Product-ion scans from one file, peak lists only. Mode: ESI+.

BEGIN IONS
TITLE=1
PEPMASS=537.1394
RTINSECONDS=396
70.0365 999
292.2986 988
188.2606 978
507.7011 902
76.2076 870
99.1549 859
END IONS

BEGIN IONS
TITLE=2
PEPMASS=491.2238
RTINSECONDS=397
183.1122 999
153.0659 180
107.1126 147
168.7886 147
101.0559 131
104.9458 128
END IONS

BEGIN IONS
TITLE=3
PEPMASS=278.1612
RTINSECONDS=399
136.0623 999
278.1601 569
146.0182 93
140.8264 87
END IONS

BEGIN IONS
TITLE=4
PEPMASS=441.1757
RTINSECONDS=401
279.1219 999
93.7245 480
69.6502 460
189.2230 395
END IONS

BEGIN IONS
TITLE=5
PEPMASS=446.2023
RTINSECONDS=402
61.8909 999
168.0312 988
128.0859 977
140.8733 944
END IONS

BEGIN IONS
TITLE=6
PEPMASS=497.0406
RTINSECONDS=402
145.0286 999
117.0329 874
177.0549 833
194.9741 500
206.9740 416
203.7689 395
115.0428 366
END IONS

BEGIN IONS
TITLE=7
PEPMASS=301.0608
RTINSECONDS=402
288.8482 999
256.9537 930
242.7741 907
END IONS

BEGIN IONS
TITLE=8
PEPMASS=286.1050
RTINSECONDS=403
286.1053 999
158.9954 736
174.9892 579
52.0016 426
END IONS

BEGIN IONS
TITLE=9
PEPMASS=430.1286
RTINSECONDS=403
124.2531 999
126.7064 921
END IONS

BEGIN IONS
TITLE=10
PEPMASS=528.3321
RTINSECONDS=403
528.3325 999
73.0283 342
172.1128 315
378.2796 246
190.9768 125
END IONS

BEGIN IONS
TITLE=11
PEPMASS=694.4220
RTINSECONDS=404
87.0441 999
89.0600 255
568.5575 106
89.9937 96
END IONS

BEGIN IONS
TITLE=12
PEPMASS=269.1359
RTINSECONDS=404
269.1365 999
56.7243 559
83.6715 546
89.4250 506
END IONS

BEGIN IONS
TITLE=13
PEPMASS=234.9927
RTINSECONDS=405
105.0336 999
206.0867 833
55.9345 791
122.1293 749
END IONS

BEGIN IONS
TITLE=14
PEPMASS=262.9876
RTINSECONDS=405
105.0336 999
55.9345 351
195.9826 351
126.0432 211
END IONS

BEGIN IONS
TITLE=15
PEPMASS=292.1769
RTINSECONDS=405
136.0620 999
292.1769 863
65.1631 436
202.9245 409
57.7116 386
50.7994 363
50.3043 350
END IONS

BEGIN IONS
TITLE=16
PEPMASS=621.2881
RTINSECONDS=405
621.2884 999
82.0376 76
89.9109 73
488.8541 72
END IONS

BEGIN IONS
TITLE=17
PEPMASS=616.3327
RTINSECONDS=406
85.0285 999
299.2010 940
359.2238 705
269.1901 588
281.1912 588
69.0336 500
143.0853 500
119.0858 441
105.0699 353
183.1155 353
END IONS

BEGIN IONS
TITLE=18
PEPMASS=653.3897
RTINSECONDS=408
92.1067 999
166.4333 999
169.9818 872
130.7502 863
161.5959 854
152.6055 844
71.9764 836
END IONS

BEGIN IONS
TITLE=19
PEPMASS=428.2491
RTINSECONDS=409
87.0441 999
60.7193 22
167.3895 22
379.6847 22
84.6749 20
132.2609 20
203.6354 20
50.5006 19
END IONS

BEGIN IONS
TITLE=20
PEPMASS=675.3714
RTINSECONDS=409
675.3707 999
115.8532 49
531.3607 47
73.0454 42
END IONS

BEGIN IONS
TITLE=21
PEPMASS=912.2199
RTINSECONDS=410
177.0546 999
149.0598 215
163.0389 177
117.0334 138
135.0440 131
134.0363 92
178.0584 38
145.0287 29
106.0414 23
432.1585 11
END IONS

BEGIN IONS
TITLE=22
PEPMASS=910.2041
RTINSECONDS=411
177.0545 999
149.0600 272
163.0392 182
117.0337 145
288.0068 91
781.4000 91
198.9220 84
END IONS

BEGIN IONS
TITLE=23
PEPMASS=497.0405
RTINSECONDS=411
177.0547 999
89.0387 545
149.0600 418
194.9741 309
230.9733 309
248.9846 291
340.0021 291
163.0389 254
301.9886 254
266.9957 236
END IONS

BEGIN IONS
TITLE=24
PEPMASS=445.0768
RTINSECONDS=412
177.0546 999
89.0384 392
194.7046 357
292.6507 357
329.6414 357
54.8057 303
84.4885 300
191.2398 282
END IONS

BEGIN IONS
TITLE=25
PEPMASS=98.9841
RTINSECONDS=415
98.9841 999
43.0178 7
END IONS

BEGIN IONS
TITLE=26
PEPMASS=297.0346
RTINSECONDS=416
239.0288 999
297.0320 799
195.9938 573
54.9879 559
END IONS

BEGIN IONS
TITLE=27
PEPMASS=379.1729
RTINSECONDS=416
379.1722 999
104.1274 280
62.9597 254
59.0105 237
186.8182 237
END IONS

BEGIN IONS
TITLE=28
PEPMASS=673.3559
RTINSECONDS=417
673.3540 999
450.7578 154
150.3935 149
276.0474 138
END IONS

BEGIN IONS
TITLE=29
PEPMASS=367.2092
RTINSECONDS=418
367.2103 999
84.9664 205
59.0458 195
149.0774 190
END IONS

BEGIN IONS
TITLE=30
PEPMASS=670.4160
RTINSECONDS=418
73.0285 999
95.0852 523
306.6941 476
395.2552 476
428.8001 476
140.1485 438
388.7898 414
94.0369 376
END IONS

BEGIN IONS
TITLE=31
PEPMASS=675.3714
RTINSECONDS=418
675.3712 999
364.9881 17
74.0142 16
131.1257 16
END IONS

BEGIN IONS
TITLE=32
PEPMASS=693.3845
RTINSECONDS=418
77.4827 999
377.7970 999
99.2027 908
531.2108 908
474.7473 818
248.4964 808
91.3095 790
99.8100 763
261.4028 754
76.2851 726
END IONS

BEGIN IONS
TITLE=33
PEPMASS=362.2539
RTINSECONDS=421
103.7583 999
268.6581 968
54.6870 846
END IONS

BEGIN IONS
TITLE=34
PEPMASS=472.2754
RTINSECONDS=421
87.0440 999
END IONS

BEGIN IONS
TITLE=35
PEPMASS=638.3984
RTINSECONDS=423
73.0286 999
311.8464 666
177.8647 633
212.9410 626
276.7426 573
113.9444 559
END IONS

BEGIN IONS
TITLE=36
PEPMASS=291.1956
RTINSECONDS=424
91.0543 999
291.1958 943
105.5055 920
57.2188 898
69.5427 898
END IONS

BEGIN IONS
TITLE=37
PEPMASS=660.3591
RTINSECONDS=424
283.2038 999
85.0286 943
265.1934 666
93.0704 549
232.9386 533
164.9390 472
128.0650 450
END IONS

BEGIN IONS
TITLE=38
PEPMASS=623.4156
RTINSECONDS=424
365.7908 999
131.6581 845
87.7384 768
258.7778 768
236.6611 707
END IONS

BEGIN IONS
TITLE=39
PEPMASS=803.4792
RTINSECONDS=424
135.8147 999
517.1843 766
125.7701 724
92.0384 699
END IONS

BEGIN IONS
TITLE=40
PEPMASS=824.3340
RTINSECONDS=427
191.0703 999
167.0699 904
209.0833 571
384.3952 571
181.0504 476
281.3080 476
197.0020 471
374.2538 457
350.4296 428
END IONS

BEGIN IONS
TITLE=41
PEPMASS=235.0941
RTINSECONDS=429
69.4349 999
76.5374 967
155.2974 913
174.4521 902
187.1136 881
END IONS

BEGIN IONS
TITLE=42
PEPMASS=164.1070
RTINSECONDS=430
91.0542 999
164.1068 100
42.5327 31
52.9219 28
56.2893 28
64.3871 28
END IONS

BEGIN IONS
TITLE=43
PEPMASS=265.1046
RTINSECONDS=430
138.1782 999
72.8334 968
88.2875 907
159.9770 856
191.3541 826
265.1050 826
END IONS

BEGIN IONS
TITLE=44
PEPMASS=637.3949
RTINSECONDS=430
123.0787 999
122.8667 988
221.8224 977
325.7368 945
END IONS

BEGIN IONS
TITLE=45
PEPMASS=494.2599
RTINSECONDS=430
56.2846 999
188.3920 999
54.9020 956
417.2545 956
253.7412 945
272.6029 881
106.4539 859
END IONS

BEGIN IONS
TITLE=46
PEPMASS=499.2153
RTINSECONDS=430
499.2146 999
79.9862 316
266.6864 313
96.8841 297
63.2081 290
86.4632 268
73.4356 258
61.5189 251
END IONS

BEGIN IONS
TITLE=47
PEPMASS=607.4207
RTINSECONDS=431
66.5482 999
393.1501 988
116.9323 966
79.7721 933
END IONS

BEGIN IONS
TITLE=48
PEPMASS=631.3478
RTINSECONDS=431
417.7716 999
175.2098 979
432.2834 928
153.8245 887
END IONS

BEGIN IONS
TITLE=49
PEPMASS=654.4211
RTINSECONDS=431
629.7115 999
119.9829 890
325.2986 863
150.9550 808
329.8566 781
75.9646 754
END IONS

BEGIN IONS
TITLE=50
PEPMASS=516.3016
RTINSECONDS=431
87.0440 999
488.5250 24
383.0011 23
363.4385 23
END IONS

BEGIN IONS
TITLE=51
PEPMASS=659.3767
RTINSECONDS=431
659.3765 999
106.9525 141
124.6530 141
115.5438 122
269.4980 122
102.8353 119
119.6622 113
END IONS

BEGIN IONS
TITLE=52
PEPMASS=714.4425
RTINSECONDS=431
253.8113 999
605.3678 999
603.2430 879
231.0927 869
412.1386 849
83.9805 819
407.8177 819
468.1733 819
321.7353 809
242.1367 789
END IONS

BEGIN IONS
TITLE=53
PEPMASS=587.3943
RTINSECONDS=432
133.6896 999
167.9300 989
87.2266 909
214.5727 848
END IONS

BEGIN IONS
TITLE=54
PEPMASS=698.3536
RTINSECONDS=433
698.3540 999
654.3645 948
307.8628 254
553.0413 251
111.1057 238
END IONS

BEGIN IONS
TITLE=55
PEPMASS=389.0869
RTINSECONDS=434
180.7096 999
265.5950 999
72.2791 988
170.5835 883
END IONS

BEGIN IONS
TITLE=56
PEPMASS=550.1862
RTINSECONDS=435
183.4089 999
204.6474 989
93.0700 919
93.7803 868
103.5108 827
155.2553 818
END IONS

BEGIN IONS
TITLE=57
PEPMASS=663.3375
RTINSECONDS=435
346.9622 999
237.9084 959
211.6745 919
END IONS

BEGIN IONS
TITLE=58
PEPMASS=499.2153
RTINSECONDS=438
347.0963 999
358.3336 537
382.4348 531
100.0933 524
END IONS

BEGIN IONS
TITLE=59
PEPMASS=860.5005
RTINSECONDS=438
395.2986 999
105.0703 928
830.5414 785
173.9594 714
213.1648 714
216.9039 714
374.0118 714
254.7552 642
235.8795 599
END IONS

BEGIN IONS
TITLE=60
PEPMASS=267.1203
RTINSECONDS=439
267.1191 999
110.9458 190
52.9583 165
END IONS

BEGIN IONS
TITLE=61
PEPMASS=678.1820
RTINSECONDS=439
431.8816 999
597.7055 881
123.9779 844
114.2452 790
97.7496 718
END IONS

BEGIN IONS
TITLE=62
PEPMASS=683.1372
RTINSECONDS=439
353.0621 999
174.9704 495
115.0787 485
END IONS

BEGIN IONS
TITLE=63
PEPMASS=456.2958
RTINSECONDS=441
283.2055 999
95.0855 583
56.0084 458
81.0696 416
265.1977 416
275.9838 416
322.1655 416
91.0542 341
END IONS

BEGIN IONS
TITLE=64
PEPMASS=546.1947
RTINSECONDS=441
546.1979 999
169.0475 143
486.1663 130
357.6982 114
END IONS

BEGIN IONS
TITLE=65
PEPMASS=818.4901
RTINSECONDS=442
101.7096 999
405.3619 938
176.8209 897
END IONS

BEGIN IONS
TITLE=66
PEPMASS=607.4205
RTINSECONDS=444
232.4315 999
88.7521 969
108.7007 949
102.6361 929
126.2051 919
445.3152 899
72.8521 859
END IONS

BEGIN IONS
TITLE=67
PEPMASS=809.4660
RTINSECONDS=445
809.4658 999
536.5569 48
565.3951 48
429.5049 43
557.9268 43
90.0119 36
163.0130 36
END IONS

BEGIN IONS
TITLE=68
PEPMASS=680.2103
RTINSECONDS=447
336.1220 999
622.8286 476
86.0725 452
156.9934 438
END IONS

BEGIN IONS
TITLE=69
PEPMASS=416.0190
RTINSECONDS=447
109.5546 999
102.6355 914
144.0050 904
108.7589 893
94.0994 829
END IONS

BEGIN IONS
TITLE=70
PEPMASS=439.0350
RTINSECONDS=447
194.9743 999
338.9951 967
234.9692 822
252.9794 306
163.0385 290
340.0048 274
312.0092 226
309.9925 193
135.0435 156
68.9936 153
END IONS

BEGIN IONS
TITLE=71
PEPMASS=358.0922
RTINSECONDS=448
76.2773 999
185.2160 869
74.2010 789
END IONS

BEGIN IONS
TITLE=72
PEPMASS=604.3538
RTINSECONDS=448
87.0440 999
177.8596 23
311.1553 23
122.0575 22
END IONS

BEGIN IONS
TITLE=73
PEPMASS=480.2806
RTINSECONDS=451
85.0285 999
71.0492 714
81.0703 428
113.9358 357
END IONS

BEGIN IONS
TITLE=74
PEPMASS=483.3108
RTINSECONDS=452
162.0668 999
103.9636 977
END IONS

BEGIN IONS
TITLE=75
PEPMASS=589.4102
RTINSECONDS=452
62.4925 999
262.7465 908
141.9725 899
196.0594 854
370.4925 791
END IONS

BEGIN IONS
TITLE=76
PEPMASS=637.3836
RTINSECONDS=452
189.6562 999
86.7170 929
140.9350 889
590.9473 869
127.4274 849
END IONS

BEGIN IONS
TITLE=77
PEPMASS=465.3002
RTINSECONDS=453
81.0702 999
285.7901 979
334.9326 859
112.8510 829
END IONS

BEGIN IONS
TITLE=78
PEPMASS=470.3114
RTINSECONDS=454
180.2182 999
165.1146 989
283.2044 989
431.0915 947
END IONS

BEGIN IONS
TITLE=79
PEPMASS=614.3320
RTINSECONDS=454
614.3324 999
570.3394 937
429.1756 687
172.1107 624
471.1005 593
476.9499 575
320.8998 562
195.0051 556
456.4640 543
425.3126 524
END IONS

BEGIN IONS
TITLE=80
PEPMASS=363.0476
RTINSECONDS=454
113.9482 999
172.3860 909
END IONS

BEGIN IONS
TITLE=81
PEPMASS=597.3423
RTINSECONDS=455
126.3773 999
63.2186 989
98.9725 958
151.4273 958
128.2710 917
137.8644 917
END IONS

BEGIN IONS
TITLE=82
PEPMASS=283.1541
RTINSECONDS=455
163.1116 999
67.0542 599
58.7800 506
END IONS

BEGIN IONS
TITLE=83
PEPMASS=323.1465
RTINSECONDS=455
323.1471 999
70.1202 321
139.7613 307
55.2304 289
148.9224 278
END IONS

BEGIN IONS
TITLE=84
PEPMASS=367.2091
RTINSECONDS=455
367.2087 999
133.3368 100
115.3931 97
143.7158 97
53.3000 96
89.1312 95
253.4306 94
73.7039 92
175.9778 88
59.6851 86
END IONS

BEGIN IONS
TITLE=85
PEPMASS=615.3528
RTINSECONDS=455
73.0283 999
493.2320 999
227.1118 736
END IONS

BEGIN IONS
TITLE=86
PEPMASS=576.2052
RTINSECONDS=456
347.0952 999
424.8750 785
221.0710 585
250.0358 549
END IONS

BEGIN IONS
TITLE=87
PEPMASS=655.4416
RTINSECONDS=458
77.3447 999
104.4316 926
END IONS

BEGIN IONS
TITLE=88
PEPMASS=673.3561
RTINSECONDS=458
673.3571 999
89.5941 218
335.9663 169
74.8465 167
185.1779 162
74.5739 160
149.2766 153
180.5087 153
80.7266 151
117.6920 151
END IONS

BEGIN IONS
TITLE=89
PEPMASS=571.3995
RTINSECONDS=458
73.0288 999
78.7653 887
77.7605 764
END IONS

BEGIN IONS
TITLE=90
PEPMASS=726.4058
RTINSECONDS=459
358.7632 999
400.6404 908
273.0948 818
86.3541 763
END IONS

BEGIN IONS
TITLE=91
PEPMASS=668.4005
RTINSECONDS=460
412.5133 999
314.1214 949
629.6750 909
77.2021 899
150.6207 899
111.0815 879
END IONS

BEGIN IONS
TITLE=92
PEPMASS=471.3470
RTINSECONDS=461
119.0855 999
115.6904 958
136.9405 926
335.4733 874
52.6395 864
END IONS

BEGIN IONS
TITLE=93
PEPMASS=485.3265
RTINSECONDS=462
330.5344 999
95.0855 916
83.2267 733
64.2155 724
END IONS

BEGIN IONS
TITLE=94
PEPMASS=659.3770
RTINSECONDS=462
659.3777 999
144.9053 83
440.7247 80
405.6845 79
174.8197 74
177.1381 73
90.9083 68
END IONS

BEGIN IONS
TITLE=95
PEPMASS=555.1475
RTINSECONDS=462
177.0546 999
163.0389 526
242.7242 500
462.1363 494
63.8837 442
END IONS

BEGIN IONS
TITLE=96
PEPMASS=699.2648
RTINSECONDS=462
177.0558 999
145.0278 383
117.0334 361
89.0386 319
83.0408 208
272.3289 208
472.0476 206
81.0540 183
END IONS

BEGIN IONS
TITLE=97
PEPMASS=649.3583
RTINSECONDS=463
110.5560 999
278.3278 890
199.2395 827
212.5758 818
END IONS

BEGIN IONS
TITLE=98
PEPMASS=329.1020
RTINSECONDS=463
205.0500 999
103.0546 562
131.0490 562
177.0546 468
283.0979 468
329.1015 437
98.9843 375
94.9644 303
282.8203 297
294.1914 293
END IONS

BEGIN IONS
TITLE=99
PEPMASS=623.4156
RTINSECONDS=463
73.0281 999
332.7912 890
287.7235 818
82.1114 781
295.0637 763
END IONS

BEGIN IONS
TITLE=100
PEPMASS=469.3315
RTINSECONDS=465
307.3106 999
54.8101 956
52.7502 924
99.4244 913
END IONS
